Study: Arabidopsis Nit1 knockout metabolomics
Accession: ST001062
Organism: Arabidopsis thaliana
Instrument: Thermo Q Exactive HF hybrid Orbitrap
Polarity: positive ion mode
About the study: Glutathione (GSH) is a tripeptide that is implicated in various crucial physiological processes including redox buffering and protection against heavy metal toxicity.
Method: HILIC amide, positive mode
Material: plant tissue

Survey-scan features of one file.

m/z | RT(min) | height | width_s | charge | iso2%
243.123 | 4.29 | 9.8e5 | 4 | 1 | -
856.525 | 4.29 | 7.4e5 | 4 | 1 | -
319.129 | 4.29 | 5.7e5 | 7 | - | -
225.112 | 4.31 | 8.0e5 | 5 | 1 | -
261.134 | 4.31 | 6.7e5 | 3 | 1 | -
834.541 | 4.32 | 1.8e6 | 3 | 1 | 22
360.166 | 4.32 | 1.7e6 | 9 | 1 | -
160.076 | 4.32 | 1.5e6 | 9 | - | -
191.103 | 4.32 | 7.4e5 | 5 | - | -
163.076 | 4.32 | 7.4e5 | 9 | - | -
350.094 | 4.32 | 7.1e5 | 4 | - | -
351.102 | 4.32 | 5.8e5 | 5 | 1 | -
193.086 | 4.35 | 1.1e6 | 15 | 1 | -
778.539 | 4.36 | 4.6e6 | 4 | 1 | -
758.570 | 4.36 | 4.3e6 | 4 | 1 | 19
291.174 | 4.36 | 3.8e6 | 7 | 1 | -
404.228 | 4.36 | 1.7e6 | 11 | 1 | -
390.176 | 4.36 | 1.6e6 | 14 | 1 | -
800.508 | 4.36 | 1.1e6 | 7 | 1 | 17
380.104 | 4.36 | 5.3e5 | 6 | - | -
158.027 | 4.37 | 4.1e6 | 8 | - | -
756.554 | 4.39 | 4.8e6 | 5 | 1 | -
268.139 | 4.39 | 3.5e6 | 6 | - | -
503.322 | 4.39 | 1.3e6 | 7 | 1 | -
798.492 | 4.39 | 1.1e6 | 6 | - | -
379.096 | 4.39 | 1.0e6 | 5 | - | -
89.060 | 4.39 | 7.4e5 | 6 | - | -
273.095 | 4.39 | 6.0e5 | 6 | 1 | -
111.092 | 4.39 | 5.7e5 | 10 | - | -
321.145 | 4.41 | 8.7e5 | 5 | 1 | -
61.040 | 4.41 | 7.9e5 | 6 | - | -
799.496 | 4.41 | 5.6e5 | 6 | - | -
613.483 | 4.41 | 5.6e5 | 12 | - | -
158.027 | 4.42 | 3.7e6 | 3 | - | -
329.073 | 4.44 | 8.0e5 | 7 | 1 | 10
118.065 | 4.44 | 2.1e6 | 17 | - | -
399.151 | 4.45 | 3.9e6 | 5 | 1 | 10
153.091 | 4.45 | 5.4e5 | 18 | - | -
122.097 | 4.46 | 5.2e5 | 24 | - | -
158.027 | 4.47 | 4.3e6 | 3 | - | -
